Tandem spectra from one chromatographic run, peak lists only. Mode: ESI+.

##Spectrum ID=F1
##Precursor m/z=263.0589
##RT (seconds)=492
m/z	rel. int.
225.0421	9999
207.0282	6025
190.9971	3972
209.0111	2593
227.0368	1616
227.0215	1340
136.9775	1140
180.9143	1065
145.9507	965
166.9789	965
113.9597	940
208.0301	927
115.9533	890
156.0863	877

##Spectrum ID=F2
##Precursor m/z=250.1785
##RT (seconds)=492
m/z	rel. int.
115.9601	9999
133.9678	2722
180.9384	1677
112.9674	1466
132.9565	1215
114.9610	1123
110.0738	1056
119.0832	1017
162.9206	978
150.9696	951
182.9452	925
224.9302	911
116.9693	885
216.9056	859

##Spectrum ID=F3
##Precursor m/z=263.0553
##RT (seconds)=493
m/z	rel. int.
225.0416	9999
207.0311	5683
113.9629	2497
116.9712	2057
208.0303	1244
209.0086	1244
226.0406	1167
190.9986	1072
97.9703	976
210.0069	967
227.0397	937
195.1080	909
239.0582	785
100.9680	756

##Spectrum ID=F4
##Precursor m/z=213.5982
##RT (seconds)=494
m/z	rel. int.
131.9294	9999
133.9277	3242
149.9403	2788
151.9374	1682
113.9662	961
132.9321	927
95.0858	906
163.9546	851
129.9352	762
129.0675	646
173.0316	584
167.9463	577
115.0198	563
130.9326	522

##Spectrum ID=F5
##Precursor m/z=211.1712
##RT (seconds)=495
m/z	rel. int.
131.9287	9999
149.9370	2956
113.9636	1918
105.0705	1494
110.0700	1409
138.9840	1398
129.9340	1388
140.9959	1271
158.9706	1112
95.0485	1102
122.9890	1102
108.9143	1028
181.9627	995
98.9557	932

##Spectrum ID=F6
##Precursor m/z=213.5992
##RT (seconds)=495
m/z	rel. int.
131.9299	9999
149.9404	3112
133.9273	2805
129.9330	1755
113.9627	1057
140.9959	969
130.9337	940
168.9975	933
132.9326	881
151.9370	720
187.0065	698
112.9678	654
181.0290	521
167.0810	514

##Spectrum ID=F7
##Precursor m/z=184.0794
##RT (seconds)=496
m/z	rel. int.
97.9685	9999
113.9632	3010
126.9673	1496
100.9326	1203
116.9748	1052
128.9372	936
118.9426	812
127.9770	427
115.9881	320
128.9557	276
131.9711	270
99.9352	261
98.9751	246
102.8940	228

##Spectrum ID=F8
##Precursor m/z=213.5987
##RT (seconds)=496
m/z	rel. int.
131.9299	9999
149.9440	4455
133.9280	3132
151.9354	2004
128.9968	1459
122.9882	1362
122.9309	1304
113.9581	1089
174.9843	1089
206.9615	1070
154.0000	1012
129.9346	973
98.9583	953
147.0481	934

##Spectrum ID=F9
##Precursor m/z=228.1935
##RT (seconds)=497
m/z	rel. int.
95.0862	9999
101.0579	3283
116.9699	3283
117.9812	3132
109.1043	2829
131.9934	2678
97.9705	2419
126.9710	1922
116.9911	1727
113.9686	1555
134.9695	1512
127.9720	1490
118.9423	1339
129.9677	1274

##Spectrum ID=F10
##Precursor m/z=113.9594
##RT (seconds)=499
m/z	rel. int.
98.0083	9999
107.0105	4657
99.0062	4141
100.9492	3286
97.0095	2627
108.9744	2571
101.0006	2485
97.9688	2256
108.9423	2200
96.0053	1914
100.0030	1685
105.0147	1685
102.9553	1657
103.9486	1657

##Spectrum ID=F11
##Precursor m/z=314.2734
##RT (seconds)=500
m/z	rel. int.
140.1070	9999
95.0870	3806
158.1167	2846
123.0825	1944
122.0963	1708
97.1034	1694
159.1149	1583
112.1161	1459
141.1115	1417
207.0351	1319
121.1245	1139
137.0983	1139
119.0859	1069
225.0479	1069

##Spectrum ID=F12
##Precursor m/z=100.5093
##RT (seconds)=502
m/z	rel. int.
95.9523	9999
98.9601	5167
94.9478	2716

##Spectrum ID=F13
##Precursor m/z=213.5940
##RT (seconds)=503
m/z	rel. int.
131.9290	9999
133.9256	3852
149.9398	1660
112.9678	1617
122.9899	1546
132.9306	1301
130.9312	1230
97.9680	1182
119.0873	1097
152.9961	998
168.9982	851
128.9651	830
142.9826	767
178.9749	767

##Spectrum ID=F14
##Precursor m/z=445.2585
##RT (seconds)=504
m/z	rel. int.
243.1745	9999
215.1786	5859
244.1777	4460
151.0361	3459
95.0841	3137
377.2079	2759
185.1303	2551
225.1855	2419
205.0846	2230
395.2270	2079
105.0710	1966
201.1597	1929
349.2210	1909
119.0836	1871

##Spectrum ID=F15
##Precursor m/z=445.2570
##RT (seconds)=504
m/z	rel. int.
243.1761	9999
185.1298	6796
225.1612	6474
151.0411	5751
215.1769	5297
175.1456	4357
193.0895	4033
173.1298	3979
203.1412	3274
226.1692	3237
145.1018	3217
283.1317	3200
153.0537	3127
147.1174	3093

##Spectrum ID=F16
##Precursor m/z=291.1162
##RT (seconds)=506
m/z	rel. int.
115.9590	9999
133.9727	1560
113.9618	1127
145.0997	785
117.9629	649
131.9710	637
192.9320	592
198.9320	580
116.9626	563
127.9749	563
265.1191	518
207.9833	467
208.9761	467
206.9305	455

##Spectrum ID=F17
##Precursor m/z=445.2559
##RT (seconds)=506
m/z	rel. int.
243.1723	9999
215.1799	6572
225.1641	6337
185.1314	4057
95.0874	3618
377.2097	3532
183.1191	3371
244.1758	3352
151.0423	3276
203.1387	3266
159.1181	3137
349.2172	2998
131.0805	2849
395.2238	2795

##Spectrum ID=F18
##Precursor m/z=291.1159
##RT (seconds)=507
m/z	rel. int.
115.9607	9999
113.9652	4033
133.9703	2237
131.9713	898
169.8738	784
116.9747	736
198.9261	717
145.9894	698
159.9804	679
235.1495	669
134.9616	660
117.0675	631
197.0625	631
142.9888	602

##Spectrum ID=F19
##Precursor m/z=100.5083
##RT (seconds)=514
m/z	rel. int.
98.9593	9999
96.0080	3782

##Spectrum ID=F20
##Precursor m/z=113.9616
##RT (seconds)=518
m/z	rel. int.
98.0067	9999
107.0125	3895
105.0133	3264
113.9631	3182
108.0107	1966
108.9593	1918
96.0083	1673
99.0046	1661
97.0064	1310
100.0060	1229
100.9515	1158
112.0211	1146
109.9389	983
103.0178	901

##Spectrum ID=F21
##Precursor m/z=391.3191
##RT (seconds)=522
m/z	rel. int.
270.2425	9999
271.2455	2817
223.0661	1775
225.0464	1405
149.0228	1012
281.0476	936
115.9624	906
226.2125	815
232.8452	710
170.0613	687
207.0331	627
224.0742	604
371.7633	589
248.8477	574

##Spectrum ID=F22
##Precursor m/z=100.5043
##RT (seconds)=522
m/z	rel. int.
98.9603	9999
95.9513	6025
98.9844	5127

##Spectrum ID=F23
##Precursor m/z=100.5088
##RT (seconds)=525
m/z	rel. int.
97.9342	9999
95.9526	8204
98.9430	5301

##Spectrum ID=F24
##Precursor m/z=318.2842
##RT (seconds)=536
m/z	rel. int.
219.1727	9999
203.1391	1600
220.1793	1235
97.9692	1016
208.8391	767
191.8402	503
192.8447	413
226.8486	382
190.8427	371
113.9715	356
200.8529	327
254.8413	286
198.8495	281
180.8412	268

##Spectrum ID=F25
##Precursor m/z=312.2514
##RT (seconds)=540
m/z	rel. int.
181.0122	9999
95.0508	1389
182.0153	1194
95.0868	991
113.9682	991
141.9546	923
109.1033	810
133.0990	766
125.0950	705
151.1133	698
105.0664	691
207.0289	653
165.1281	623
225.0464	548

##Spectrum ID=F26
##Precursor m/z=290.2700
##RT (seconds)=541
m/z	rel. int.
115.9605	9999
242.2502	4814
133.9704	3747
113.9657	3139
190.8732	2475
206.9468	1549
147.9843	1438
206.9248	1272
180.0278	1217
164.9038	1162
114.9667	1106
208.9044	968
172.8628	954
205.8835	926

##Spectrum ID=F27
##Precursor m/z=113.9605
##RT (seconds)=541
m/z	rel. int.
98.0066	9999
105.0144	3391
99.0063	2425
107.0143	2312
96.0066	2070
108.9617	1858
109.9419	1248
108.0124	1205
100.9473	1078
99.9523	1007
109.0184	794
112.1098	766
112.0214	752
101.0125	723

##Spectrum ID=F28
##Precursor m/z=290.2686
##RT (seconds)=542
m/z	rel. int.
115.9582	9999
242.2437	5356
133.9685	3745
243.2582	2322
113.9629	1703
190.8759	1532
116.9611	1409
201.8951	1223
179.8823	1192
244.2548	1177
110.0712	1130
216.9284	1130
118.0876	1114
111.0931	1099

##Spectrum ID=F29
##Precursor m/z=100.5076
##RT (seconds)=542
m/z	rel. int.
97.9331	9999
96.9557	5477

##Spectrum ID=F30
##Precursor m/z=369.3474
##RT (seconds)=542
m/z	rel. int.
210.1841	9999
211.1902	2732
190.8736	1327
142.1627	1059
281.0491	990
131.9300	881
175.1482	842
201.8682	802
112.0922	792
227.2082	792
285.0098	782
128.1429	732
115.9598	683
234.8940	673

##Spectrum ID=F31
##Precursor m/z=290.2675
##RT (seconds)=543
m/z	rel. int.
115.9595	9999
113.9625	2049
242.2476	1921
133.9685	1435
95.0836	1198
128.9604	1178
224.9245	1178
190.8708	1079
172.8732	1050
206.9137	901
118.0857	851
216.9127	802
144.9177	772
114.9626	762

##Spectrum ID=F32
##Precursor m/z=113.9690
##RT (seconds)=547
m/z	rel. int.
98.0061	9999
100.9591	9418
100.9464	6249
103.9449	5917
107.0155	4582
109.9721	4416
107.9433	4250
104.9581	3332
101.9440	3083
111.9345	2834

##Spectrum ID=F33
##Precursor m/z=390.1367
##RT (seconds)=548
m/z	rel. int.
271.0833	9999
287.1021	6601
273.0607	4333
305.1172	3100
223.0597	2866
225.0469	2450
236.9858	2417
207.0333	2300
307.0252	2267
299.0767	2250
272.0746	2217
311.0633	1966
286.1039	1899
285.1292	1700

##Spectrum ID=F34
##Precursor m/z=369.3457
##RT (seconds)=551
m/z	rel. int.
196.1698	9999
201.8578	1521
97.1001	1512
213.1918	1282
113.9691	1096
285.0381	911
285.0043	893
149.0199	875
197.1692	857
110.0700	734
195.8825	716
285.1018	654
95.0859	645
286.8846	628

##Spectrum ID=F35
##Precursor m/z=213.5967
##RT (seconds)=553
m/z	rel. int.
131.9297	9999
149.9379	5522
133.9265	4575
141.0046	1490
132.9292	1443
138.9830	1360
151.9353	1333
95.0834	1167
108.9132	1167
148.9761	1044
132.9587	906
130.9814	893
126.9815	886
169.0078	886

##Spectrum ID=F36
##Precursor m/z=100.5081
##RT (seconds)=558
m/z	rel. int.
95.9584	9999
98.9580	7531

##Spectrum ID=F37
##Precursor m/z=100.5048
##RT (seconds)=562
m/z	rel. int.
95.9546	9999
96.0070	6790

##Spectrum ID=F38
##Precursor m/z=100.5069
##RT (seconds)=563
m/z	rel. int.
98.9548	9999
95.9528	5155
97.9300	3516

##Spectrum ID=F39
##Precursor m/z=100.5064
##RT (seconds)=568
m/z	rel. int.
98.9600	9999
97.9317	8890
95.9491	7775

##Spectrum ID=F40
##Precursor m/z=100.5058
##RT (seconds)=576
m/z	rel. int.
95.9533	9999
98.9673	6204
98.9830	6077

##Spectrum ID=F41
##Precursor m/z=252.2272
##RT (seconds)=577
m/z	rel. int.
115.9588	9999
133.9692	3215
95.0860	1647
113.9634	1594
110.0713	1396
117.9577	1345
116.9606	1060
180.0797	871
146.0018	810
98.0600	802
190.9107	715
135.1101	707
161.0184	690
107.0866	681

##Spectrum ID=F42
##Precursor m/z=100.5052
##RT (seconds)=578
m/z	rel. int.
97.9306	9999
96.0078	8543
95.9495	8332
97.9653	8126

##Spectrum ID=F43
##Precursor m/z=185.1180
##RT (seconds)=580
m/z	rel. int.
97.9684	9999
116.9723	2154
113.9641	1904
118.9424	1675
126.9676	1335
98.9692	821
128.9378	668
128.9612	653
100.9317	630
136.9520	595
101.9495	534
118.9661	514
96.9364	412
115.9803	386

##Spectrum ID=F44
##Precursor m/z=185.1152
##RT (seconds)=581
m/z	rel. int.
97.9687	9999
116.9719	2180
118.9417	1889
126.9674	1872
113.9619	1686
128.9379	1604
98.9700	906
118.9672	698
131.9811	620
100.9295	615
101.9512	554
130.9869	521
128.9624	483
136.9598	456

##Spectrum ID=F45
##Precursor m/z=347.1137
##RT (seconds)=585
m/z	rel. int.
164.9827	9999
192.9780	8324
146.9733	6015
116.9608	3681
245.0999	2500
174.9796	2445
126.0588	2417
128.9648	2390
148.9940	2362
178.9971	2335
229.1049	2280
229.1835	2197
145.9885	2142
95.0855	2060

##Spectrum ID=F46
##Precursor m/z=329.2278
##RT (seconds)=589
m/z	rel. int.
190.8735	9999
172.8606	5673
208.8806	4489
329.2292	4204
200.8658	3979
228.8684	3755
226.8944	2654
220.8810	2184
200.8913	2102
95.0848	1959
156.8675	1959
207.8863	1816
124.0405	1775
263.8800	1694

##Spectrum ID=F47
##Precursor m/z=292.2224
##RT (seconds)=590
m/z	rel. int.
115.9594	9999
133.9718	3733
113.9619	1716
114.9658	1019
117.9625	914
208.8613	719
147.9898	705
166.9233	649
197.8950	635
140.9962	628
210.9180	593
95.0481	586
138.9966	558
163.8888	544

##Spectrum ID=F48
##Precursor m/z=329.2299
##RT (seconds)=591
m/z	rel. int.
190.8730	9999
329.2278	9599
208.8766	5200
200.8717	4848
172.8622	4699
202.8790	3693
264.8773	3493
220.8923	3091
226.8975	3015
207.8867	2964
95.0852	2915
236.8727	2563
218.8757	2336
191.8734	2312

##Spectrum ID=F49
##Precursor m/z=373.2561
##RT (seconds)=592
m/z	rel. int.
115.9561	9999
236.8767	9277
97.9670	5725
266.9998	5592
185.1119	5462
133.9701	5196
173.0521	5196
169.1341	4933
178.9761	4933
151.1487	4407
205.0180	4407
300.0778	4344
219.0724	4144
258.9041	4078

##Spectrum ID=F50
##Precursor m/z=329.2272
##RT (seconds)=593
m/z	rel. int.
190.8741	9999
200.8660	5493
172.8610	4963
208.8824	4807
236.8762	2612
202.8718	2486
226.8932	2322
207.8842	2248
246.8617	1907
171.8634	1606
228.8725	1410
218.8783	1316
204.8834	1265
172.8848	1222

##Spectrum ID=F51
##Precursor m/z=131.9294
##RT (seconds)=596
m/z	rel. int.
115.9634	9999
116.9735	7363
126.9659	7133
113.9646	3711
118.9700	3359
122.9692	3205
124.9642	2929
128.9632	2453
99.9468	1993
109.9446	1918
117.9676	1841
122.9276	1395
101.9431	1304
116.0147	1242

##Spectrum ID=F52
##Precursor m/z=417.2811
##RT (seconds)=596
m/z	rel. int.
417.2809	9999
119.0850	1410
298.2631	911
149.0192	860
286.9578	538
131.9303	443
115.9626	436
279.1353	405
323.1656	386
171.0710	380
233.8748	380
257.0952	373
405.9604	367
322.9195	354

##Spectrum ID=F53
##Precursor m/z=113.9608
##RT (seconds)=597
m/z	rel. int.
98.0053	9999
105.0138	3974
107.0115	2710
101.0024	1800
108.0154	1693
108.9605	1230
107.0340	1212
113.9601	1194
96.0822	927
106.0174	927
109.0077	927
105.9430	909
100.9470	891
100.0037	873

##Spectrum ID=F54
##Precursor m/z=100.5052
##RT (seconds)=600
m/z	rel. int.
98.9601	9999
96.0087	8425
95.9691	4489
95.9539	3937
97.0078	3621

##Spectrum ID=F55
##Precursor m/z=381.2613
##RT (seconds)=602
m/z	rel. int.
381.2617	9999
171.0661	6308
173.0838	2849
262.8501	1985
196.9674	1415
216.9147	1415
115.9538	1335
172.8824	1335
284.2414	1238
307.8991	1178
355.8252	1159
141.9604	1120
229.0137	1100
272.8201	1080

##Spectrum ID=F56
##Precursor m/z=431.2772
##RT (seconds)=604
m/z	rel. int.
217.1234	9999
151.0409	9667
189.1723	5014
121.1058	4858
237.1126	3933
119.0863	3906
135.1141	3752
191.1059	3752
229.1947	3701
133.1058	3291
123.1143	2981
145.0995	2724
213.1304	2364
107.0857	2339

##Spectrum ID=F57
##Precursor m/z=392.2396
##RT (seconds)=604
m/z	rel. int.
392.2358	9999
377.2166	1150
149.0266	843
376.2118	693
225.0439	590
115.9643	554
110.0731	548
219.8853	428
334.1189	422
97.0656	410
354.8790	404
141.9596	385
224.0650	385
220.8664	355

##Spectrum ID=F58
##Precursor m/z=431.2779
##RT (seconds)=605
m/z	rel. int.
119.0867	9999
135.0787	7587
107.0848	6738
217.1214	5307
189.1605	4130
229.1941	3552
151.0367	3281
191.1032	3242
245.1242	3108
133.0984	2722
135.1185	2702
136.1194	2568
145.1011	2470
174.1328	2046

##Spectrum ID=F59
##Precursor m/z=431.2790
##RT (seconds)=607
m/z	rel. int.
119.0844	9999
217.1197	3964
135.1178	3359
135.0804	3298
151.0384	3237
107.0859	2622
191.1067	2403
229.1951	2319
189.0900	1789
121.0991	1782
211.0962	1622
159.1174	1615
219.1006	1402
183.0620	1282

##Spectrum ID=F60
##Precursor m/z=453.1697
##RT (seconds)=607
m/z	rel. int.
453.1716	9999
268.2635	1946
451.3154	1474
264.8639	1128
415.1582	1066
127.1051	1053
119.0841	1041
350.8678	1003
242.9990	979
411.3267	979
451.3569	954
384.3276	917
369.1369	892
353.0540	855

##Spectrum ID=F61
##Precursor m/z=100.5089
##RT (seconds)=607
m/z	rel. int.
95.9517	9999
97.9279	6306

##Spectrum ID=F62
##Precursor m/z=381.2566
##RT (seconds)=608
m/z	rel. int.
171.0621	9999
381.2582	7651
173.0767	2527
105.0725	1326
227.1142	1326
111.0921	1272
236.8663	1200
229.9344	1183
264.2696	1183
289.3390	1147
144.8838	1111
115.9564	1093
183.0825	1057
252.8238	1057

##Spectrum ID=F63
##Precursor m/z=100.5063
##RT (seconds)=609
m/z	rel. int.
96.0221	9999
97.9838	4772
97.9402	4658

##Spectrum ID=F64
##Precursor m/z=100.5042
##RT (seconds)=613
m/z	rel. int.
98.9849	9999
98.9623	8607
95.9512	7132
97.9321	4958

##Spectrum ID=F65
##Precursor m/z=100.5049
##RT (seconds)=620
m/z	rel. int.
95.9573	9999
97.9325	8908
96.0070	5760

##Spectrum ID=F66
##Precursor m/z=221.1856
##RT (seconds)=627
m/z	rel. int.
97.9691	9999
113.9640	2795
190.9996	1828
209.0109	1084
135.0433	1078
128.9487	842
207.0377	820
107.0471	744
141.9595	730
100.9401	723
95.9742	695
127.9748	695
118.9416	682
192.0082	612

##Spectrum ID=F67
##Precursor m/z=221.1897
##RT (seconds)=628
m/z	rel. int.
97.9685	9999
113.9624	3645
209.0116	2551
95.9739	1985
191.0016	1701
135.0429	1618
131.9734	1141
116.9789	947
107.0911	816
96.8961	774
210.0058	768
96.9370	760
124.9635	747
115.9556	712

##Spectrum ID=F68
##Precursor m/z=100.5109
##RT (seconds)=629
m/z	rel. int.
98.9605	9999
95.9578	8381
98.9822	7673
97.9530	7471
97.9291	7168

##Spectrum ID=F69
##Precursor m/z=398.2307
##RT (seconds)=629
m/z	rel. int.
286.1085	9999
138.0898	7704
120.0816	6591
149.0239	5483
398.2314	4375
268.0962	1720
287.1217	1450
139.0932	1318
238.8764	1170
220.8608	768
121.0854	725
150.0262	655
115.9605	646
303.7697	646

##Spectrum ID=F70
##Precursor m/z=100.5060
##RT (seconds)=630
m/z	rel. int.
98.9564	9999
95.9551	6363
95.0112	3985

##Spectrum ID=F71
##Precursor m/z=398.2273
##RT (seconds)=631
m/z	rel. int.
138.0909	9999
286.1071	9057
149.0240	4968
398.2238	4663
120.0792	4294
287.1083	3659
121.0853	2086
306.1420	1820
115.9599	1738
97.1154	1554
181.0689	1451
155.9739	1350
191.0558	1350
214.1077	1288

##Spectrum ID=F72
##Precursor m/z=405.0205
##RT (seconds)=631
m/z	rel. int.
149.0602	9999
113.9627	9647
105.0334	7289
115.9633	3401
259.1386	2435
131.9755	2328
241.1358	1669
239.0220	1424
176.9979	1301
150.0632	1194
368.1899	1164
117.9571	1133
151.0028	1133
106.0360	1118

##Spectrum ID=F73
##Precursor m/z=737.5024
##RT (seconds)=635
m/z	rel. int.
737.4964	9999
359.0218	1110
447.2643	849
117.0884	774
318.7940	644
341.1368	644
115.0797	634
347.2077	634
559.3121	588
349.1031	560
565.8001	560
394.1438	550
115.9592	532
352.7113	532

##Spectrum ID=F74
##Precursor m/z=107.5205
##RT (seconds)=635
m/z	rel. int.
99.9479	9999
96.0078	782
100.9450	775
95.9539	638
97.9523	530
97.9332	414
98.9578	361
104.9616	337
103.0135	237

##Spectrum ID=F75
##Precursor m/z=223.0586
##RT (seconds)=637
m/z	rel. int.
97.9683	9999
113.9634	2247
116.9706	1312
209.0099	1271
191.0019	1149
126.9651	961
131.9738	845
141.9596	774
95.9760	671
207.0325	603
117.9804	559
114.9481	512
118.9423	509
115.9786	470

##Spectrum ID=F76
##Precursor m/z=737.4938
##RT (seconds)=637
m/z	rel. int.
737.5025	9999
474.9111	818
521.7142	734
110.0682	642
313.8151	642
283.1275	596
598.6531	581
582.5438	573
326.9876	535
558.9131	528
427.7827	520
237.0089	504
427.7484	504
448.8673	497

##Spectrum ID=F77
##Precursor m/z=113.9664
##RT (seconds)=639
m/z	rel. int.
100.9554	9999
103.9453	6059
107.9456	5644
105.0127	2531
98.9650	2199
103.0135	2116
98.0052	2033
102.9422	1784

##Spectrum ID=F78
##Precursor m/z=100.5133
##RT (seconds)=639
m/z	rel. int.
98.9587	9999
97.9712	6762

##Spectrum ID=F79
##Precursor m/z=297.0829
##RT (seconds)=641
m/z	rel. int.
283.0301	9999
265.0186	9066
267.0035	7914
225.0460	5468
248.9888	5175
266.0153	2986
281.0492	2602
207.0349	2037
267.9980	2005
95.0829	1822
104.0688	1715
284.0262	1348
226.0484	1301
269.0047	1286

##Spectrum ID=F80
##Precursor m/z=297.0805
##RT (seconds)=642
m/z	rel. int.
283.0288	9999
265.0194	9716
266.9992	8178
225.0449	6137
248.9877	5932
266.0229	2890
207.0332	2749
281.0509	2600
268.0000	2396
284.0258	2175
227.0330	1671
249.9892	1662
190.9998	1592
282.0587	1565

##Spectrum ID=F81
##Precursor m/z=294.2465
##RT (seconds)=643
m/z	rel. int.
265.0194	9999
266.9988	7206
283.0305	6313
248.9882	5659
225.0420	4431
207.0343	3462
281.0500	3391
115.9606	2505
95.0840	2171
151.1131	1489
113.9608	1083
209.0102	1083
117.9573	837
284.0363	801

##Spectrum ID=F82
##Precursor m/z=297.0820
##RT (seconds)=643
m/z	rel. int.
265.0197	9999
283.0311	9481
248.9929	6689
267.0037	5859
225.0400	3984
284.0310	3027
281.0414	2949
266.0225	2780
281.0600	2522
285.0323	2082
268.0031	1966
249.9895	1941
282.0551	1902
109.1013	1708

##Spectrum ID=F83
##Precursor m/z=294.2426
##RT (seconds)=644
m/z	rel. int.
267.0007	9999
265.0190	8578
115.9602	6772
225.0453	4807
207.0362	3737
283.0319	3630
281.0433	2737
117.9570	2491
248.9907	2070
121.1043	1666
227.0257	1509
109.0994	1473
97.9722	1404
147.9548	1368

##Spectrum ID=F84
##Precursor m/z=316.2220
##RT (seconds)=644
m/z	rel. int.
225.0438	9999
207.0327	5825
226.0431	1661
223.0645	1549
227.0376	1369
265.0170	1294
209.0256	1097
95.0848	951
283.0301	915
208.0337	873
281.0533	831
299.0560	806
109.1007	797
149.0596	552

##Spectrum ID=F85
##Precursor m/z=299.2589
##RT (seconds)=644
m/z	rel. int.
248.9865	9999
283.0288	9394
267.0154	5371
265.0202	4567
225.0447	4467
207.0385	4426
266.0269	4326
284.0293	2878
267.9962	2776
249.9845	2575
281.0603	2374
250.0104	2314
191.0017	2253
208.0299	2113

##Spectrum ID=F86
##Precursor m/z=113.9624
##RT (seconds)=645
m/z	rel. int.
103.9466	9999
99.9508	9291
109.9403	6381
100.9536	5458
111.9334	5317
100.9690	5034
102.9506	2198
98.9638	2057
105.9441	1418

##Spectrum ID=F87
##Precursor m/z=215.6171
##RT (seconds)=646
m/z	rel. int.
131.9289	9999
133.9295	5107
149.9413	3591
135.9265	2422
151.9383	2252
108.9137	1621
113.9635	1301
118.9670	1272
126.9664	1272
132.9323	1188
118.9110	1150
105.0460	952
130.9645	942
131.9681	848

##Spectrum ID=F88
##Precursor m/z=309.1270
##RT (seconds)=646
m/z	rel. int.
140.9990	9999
179.0511	9706
97.9688	7231
153.0358	5385
153.0041	4528
116.9736	4191
129.0020	4150
112.9704	3354
139.0178	3166
126.9793	2976
223.0408	2976
130.9794	2851
165.0109	2851
98.9545	2641

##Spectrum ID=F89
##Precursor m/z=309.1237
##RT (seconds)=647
m/z	rel. int.
179.0514	9999
140.9973	5263
97.9689	3364
150.9930	2607
151.0126	2484
263.0912	2126
129.0036	1993
155.0140	1850
167.0079	1656
227.0681	1647
153.0284	1636
144.9909	1523
168.8674	1503
155.9804	1472

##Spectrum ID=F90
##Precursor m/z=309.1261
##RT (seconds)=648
m/z	rel. int.
179.0495	9999
140.9988	5263
97.9690	5209
116.9702	4719
151.0216	4580
113.9623	3181
263.0934	3042
150.9954	2676
128.9984	2551
243.0677	2307
105.0713	2254
126.9830	2203
165.0235	2151
126.9688	2080

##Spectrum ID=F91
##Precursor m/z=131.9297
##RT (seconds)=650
m/z	rel. int.
113.9636	9999
97.0093	8788
115.9647	8407
98.0079	5781
96.0085	4514
124.9655	3093
126.9685	3076
116.9717	3008
117.9603	2307
106.0158	2066
122.9638	2043
104.0168	1701
95.0091	1623
121.9655	1546

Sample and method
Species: Penicillium solitum
Mass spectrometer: compact
Preparation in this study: Cultures grown on Cheese Curd Agar, extracted with acetonitrile, analysed by LC-MS/MS on a Bruker compact instrument.
Sample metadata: extract: acetonitrile; medium: Cheese Curd Agar; genotype: wild type; method: LC-MS/MS, Bruker compact
Title: 20200304 WT laeA P.solitum extracts
